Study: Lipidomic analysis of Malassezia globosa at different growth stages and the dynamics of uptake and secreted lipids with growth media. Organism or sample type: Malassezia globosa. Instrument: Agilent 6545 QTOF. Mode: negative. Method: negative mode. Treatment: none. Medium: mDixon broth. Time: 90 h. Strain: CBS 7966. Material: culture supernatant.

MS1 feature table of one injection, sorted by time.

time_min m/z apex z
9.95 148.008 1.0e3 -
9.97 105.017 1.5e3 -
9.98 220.028 1.1e3 -
9.99 218.014 1.3e3 -
10.00 116.928 9.8e2 -
10.01 219.028 1.8e3 -
10.02 206.015 1.2e3 -
10.04 557.460 1.0e3 1
10.07 235.023 1.2e3 -
10.12 559.329 1.0e3 -
10.14 231.013 1.3e3 -
10.14 207.011 1.1e3 -
10.15 218.032 1.7e3 -
10.16 182.988 1.5e3 -
10.17 219.029 1.3e3 -
10.19 192.015 1.0e3 -
10.21 160.009 1.3e3 -
10.21 190.019 1.7e3 -
10.22 383.354 1.4e3 -
10.26 104.997 1.7e3 -
10.27 148.008 1.1e3 -
10.27 221.026 9.7e2 -
10.28 262.039 9.5e2 -
10.29 149.004 1.2e3 -
10.29 245.029 9.5e2 -
10.31 132.923 1.2e3 -
10.31 128.002 1.1e3 -
10.31 177.002 1.0e3 -
10.32 517.322 9.8e2 -
10.34 220.027 1.0e3 -
10.35 112.007 1.3e3 -
10.36 217.035 9.9e2 -
10.41 176.020 1.3e3 -
10.43 461.310 1.1e3 -
10.45 116.025 1.1e3 -
10.47 701.585 9.9e2 -
10.48 119.025 9.8e2 -
10.52 339.328 1.1e3 -
10.52 856.195 1.1e3 -
10.52 177.001 9.9e2 -
10.54 787.205 1.1e3 1
10.54 885.204 9.6e2 -
10.55 857.191 2.6e3 1
10.55 811.202 1.4e3 -
10.56 813.203 1.2e3 -
10.58 810.205 1.2e3 -
10.58 116.929 1.2e3 -
10.59 812.202 1.2e3 -
10.61 231.012 1.1e3 -
10.63 104.997 1.5e3 -
10.63 160.009 1.1e3 -
10.64 262.040 1.4e3 -
10.65 146.012 1.5e3 -
10.66 232.013 1.8e3 -
10.66 489.314 1.4e3 -
10.69 128.998 1.1e3 -
10.69 109.041 1.1e3 -
10.69 201.023 2.0e3 -
10.69 161.004 1.5e3 -
10.71 103.001 1.8e3 -
10.71 651.501 1.1e3 -
10.74 177.017 1.1e3 -
10.74 163.004 9.4e2 -
10.75 159.032 1.0e3 -
10.76 207.010 1.1e3 -
10.79 128.998 1.2e3 -
10.80 189.022 1.0e3 -
10.81 219.011 9.6e2 -
10.81 265.147 1.0e3 -
10.85 293.180 1.4e3 -
10.85 234.026 1.6e3 -
10.85 247.024 1.6e3 -
10.86 170.833 2.2e3 -
10.86 230.014 1.3e3 -
10.86 313.080 1.1e3 -
10.87 173.010 1.2e3 -
10.87 132.923 1.3e3 -
10.88 239.061 2.0e3 -
10.88 109.041 1.6e3 -
10.88 945.207 1.2e3 1
10.89 223.028 1.1e3 -
10.89 335.014 9.5e2 -
10.90 206.014 1.2e3 -
10.90 104.997 1.3e3 -
10.90 132.020 9.4e2 -
10.91 235.023 1.1e3 -
10.91 176.020 1.0e3 -
10.92 767.177 1.1e3 1
10.95 160.012 1.2e3 -
10.95 159.022 1.0e3 -
10.96 221.008 1.1e3 -
10.96 128.002 1.3e3 -
10.97 186.007 2.1e3 -
10.97 105.017 1.6e3 -
10.99 146.012 1.7e3 -
11.00 245.029 1.2e3 -
11.02 247.028 1.1e3 -
11.02 221.024 1.1e3 -
11.02 489.322 1.1e3 -
11.04 219.049 1.1e3 -
11.06 265.149 9.8e2 -
11.08 263.036 1.1e3 -
11.08 128.998 9.8e2 -
11.10 156.014 1.6e3 -
11.11 235.023 1.4e3 -
11.11 175.873 1.1e3 -
11.11 159.022 1.1e3 -
11.12 249.021 2.1e3 -
11.12 335.012 1.0e3 -
11.13 160.010 1.1e3 -
11.14 417.324 1.5e3 1
11.14 193.011 1.0e3 -
11.15 128.998 1.5e3 -
11.17 125.899 1.5e3 -
11.17 517.322 1.0e3 -
11.17 601.486 1.0e3 -
11.19 136.862 9.5e2 -
11.21 174.024 1.7e3 -
11.21 134.894 1.2e3 -
11.21 207.011 1.2e3 -
11.21 161.005 1.1e3 -
11.21 129.003 1.1e3 -
11.23 281.249 9.6e2 -
11.26 112.007 1.3e3 -
11.28 275.018 9.5e2 -
11.30 247.061 1.4e3 -
11.30 529.323 1.1e3 -
11.33 217.033 9.4e2 -
11.34 104.001 1.1e3 -
11.35 131.036 1.0e3 -
11.36 234.026 1.2e3 -
11.36 119.026 1.1e3 -
11.36 161.005 9.9e2 -
11.36 172.830 1.6e3 -
11.38 627.501 1.4e3 1
11.40 177.016 1.2e3 -
11.40 231.014 1.2e3 -
11.41 149.004 1.2e3 -
11.41 335.013 1.0e3 -
11.42 206.014 1.3e3 -
11.44 176.020 1.3e3 -
11.45 245.028 1.0e3 -
11.46 235.022 1.5e3 -
11.46 128.002 9.9e2 -
11.47 339.328 9.7e2 -
11.52 163.004 9.8e2 -
11.52 159.023 9.6e2 -
11.52 247.026 1.1e3 -
11.53 104.997 1.7e3 -
11.53 119.025 9.5e2 -
11.56 220.028 1.0e3 -
11.57 459.316 9.5e2 -
11.58 136.862 1.1e3 -
11.60 168.836 1.3e3 -
11.61 234.027 1.8e3 -
11.61 177.016 1.1e3 -
11.62 146.012 1.8e3 -
11.62 673.543 1.6e3 -
11.65 160.008 1.1e3 -
11.66 451.294 1.0e3 -
11.67 532.318 1.1e3 -
11.67 915.602 1.2e3 -
11.70 573.362 1.2e3 -
11.70 148.008 1.1e3 -
11.71 653.517 2.7e3 1
11.72 544.352 1.3e3 -
11.72 219.049 1.4e3 -
11.73 177.001 9.8e2 -
11.75 219.028 1.9e3 -
11.75 104.001 1.3e3 -
11.78 460.315 1.0e3 -
11.78 219.010 1.2e3 -
11.79 173.011 1.3e3 -
11.81 128.999 1.3e3 -
11.81 415.322 9.6e2 -
11.82 207.012 1.0e3 -
11.82 156.014 1.5e3 -
11.82 125.900 1.5e3 -
11.84 731.625 1.5e3 -
11.86 461.330 9.7e2 -
11.87 221.024 9.7e2 -
11.87 113.003 2.0e3 -
11.87 746.612 1.7e3 -
11.88 709.649 1.7e3 1
11.88 960.222 1.1e3 1
11.89 934.210 1.0e3 -
11.89 959.222 1.3e3 -
11.89 861.222 1.1e3 1
11.90 931.209 2.7e3 1
11.91 930.214 1.2e3 -
11.91 517.321 1.2e3 -
11.92 175.021 1.6e3 -
11.93 219.049 1.4e3 -
11.94 885.221 2.1e3 1
11.94 234.026 1.5e3 -
11.96 207.010 1.1e3 -
11.96 670.544 1.2e3 -
11.97 293.180 1.3e3 -
11.98 513.329 1.4e3 -
11.99 696.559 1.3e3 1
